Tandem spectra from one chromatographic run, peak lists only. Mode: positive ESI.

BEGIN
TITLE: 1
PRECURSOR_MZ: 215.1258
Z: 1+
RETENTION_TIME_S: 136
|m/z (Th)|I|
|:-:|:-:|
|215.125|100|
|204.933|7|
|194.949|7|
|176.938|18|
|158.928|8|
|157.026|8|
|141.000|2|
|120.981|3|
|102.970|4|
|84.960|16|
END

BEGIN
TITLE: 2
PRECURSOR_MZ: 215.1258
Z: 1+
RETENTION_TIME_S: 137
|m/z (Th)|I|
|:-:|:-:|
|215.125|100|
|204.933|9|
|194.949|9|
|176.938|20|
|158.928|8|
|157.026|9|
|141.000|3|
|120.981|2|
|102.970|6|
|84.960|20|
END

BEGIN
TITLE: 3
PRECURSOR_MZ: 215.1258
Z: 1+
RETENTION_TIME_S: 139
|m/z (Th)|I|
|:-:|:-:|
|215.125|100|
|204.933|6|
|194.949|7|
|176.938|20|
|158.928|9|
|157.026|7|
|120.981|2|
|102.970|4|
|84.960|19|
|74.097|2|
END

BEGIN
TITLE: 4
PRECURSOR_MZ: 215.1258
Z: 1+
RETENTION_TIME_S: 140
|m/z (Th)|I|
|:-:|:-:|
|215.125|100|
|204.933|17|
|194.949|17|
|176.938|37|
|158.928|20|
|157.026|20|
|141.000|4|
|120.981|5|
|102.970|9|
|84.960|40|
END

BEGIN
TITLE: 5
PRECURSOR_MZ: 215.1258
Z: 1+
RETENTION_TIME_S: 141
|m/z (Th)|I|
|:-:|:-:|
|215.125|85|
|204.933|44|
|194.949|47|
|176.938|100|
|158.928|41|
|157.026|53|
|120.981|11|
|102.970|31|
|84.960|93|
|74.097|12|
END

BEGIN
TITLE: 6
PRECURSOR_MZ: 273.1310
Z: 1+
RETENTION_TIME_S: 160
|m/z (Th)|I|
|:-:|:-:|
|273.130|100|
|252.781|6|
|250.938|36|
|232.928|43|
|229.156|7|
|222.032|6|
|204.933|9|
|176.938|10|
|91.925|7|
|84.960|8|
END

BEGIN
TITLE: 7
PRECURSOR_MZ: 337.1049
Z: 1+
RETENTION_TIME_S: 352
|m/z (Th)|I|
|:-:|:-:|
|337.104|100|
|329.188|10|
|316.200|11|
|314.841|10|
|301.895|10|
|301.121|10|
|193.899|10|
|156.178|10|
|131.031|10|
|80.948|77|
END

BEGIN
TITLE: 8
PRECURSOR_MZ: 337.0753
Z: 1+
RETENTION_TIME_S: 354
|m/z (Th)|I|
|:-:|:-:|
|337.075|100|
|291.120|4|
|256.917|3|
|254.007|3|
|218.868|3|
|191.961|4|
|140.909|3|
|109.849|3|
|84.960|4|
|80.948|25|
END

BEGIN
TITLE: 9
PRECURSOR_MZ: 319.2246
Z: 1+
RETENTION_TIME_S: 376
|m/z (Th)|I|
|:-:|:-:|
|319.224|100|
|288.878|3|
|254.844|4|
|244.208|3|
|236.096|3|
|224.939|14|
|195.820|3|
|120.022|3|
|84.960|5|
|80.948|17|
END

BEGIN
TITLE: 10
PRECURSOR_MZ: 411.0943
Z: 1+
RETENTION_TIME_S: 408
|m/z (Th)|I|
|:-:|:-:|
|411.093|100|
|309.940|7|
|307.757|7|
|298.206|7|
|269.069|7|
|212.199|7|
|193.161|6|
|112.859|7|
|105.937|6|
|80.948|27|
END

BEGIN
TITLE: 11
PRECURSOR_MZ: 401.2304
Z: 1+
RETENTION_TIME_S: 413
|m/z (Th)|I|
|:-:|:-:|
|401.230|100|
|361.125|5|
|336.366|5|
|298.962|5|
|287.125|7|
|252.812|4|
|199.073|5|
|82.945|17|
|80.948|28|
|57.070|5|
END

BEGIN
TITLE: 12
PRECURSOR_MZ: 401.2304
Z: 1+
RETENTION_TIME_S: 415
|m/z (Th)|I|
|:-:|:-:|
|401.230|100|
|387.385|6|
|379.903|6|
|311.294|22|
|287.125|20|
|286.934|6|
|267.881|6|
|232.928|7|
|82.945|6|
|80.948|10|
END

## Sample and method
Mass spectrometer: Q Exactive
Preparation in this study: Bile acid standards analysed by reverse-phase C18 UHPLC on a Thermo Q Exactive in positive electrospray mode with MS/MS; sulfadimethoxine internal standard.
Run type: standard
Material: cholic acid conjugated with Ser
Method: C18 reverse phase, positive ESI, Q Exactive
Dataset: ONR Primary Bile acids
MassIVE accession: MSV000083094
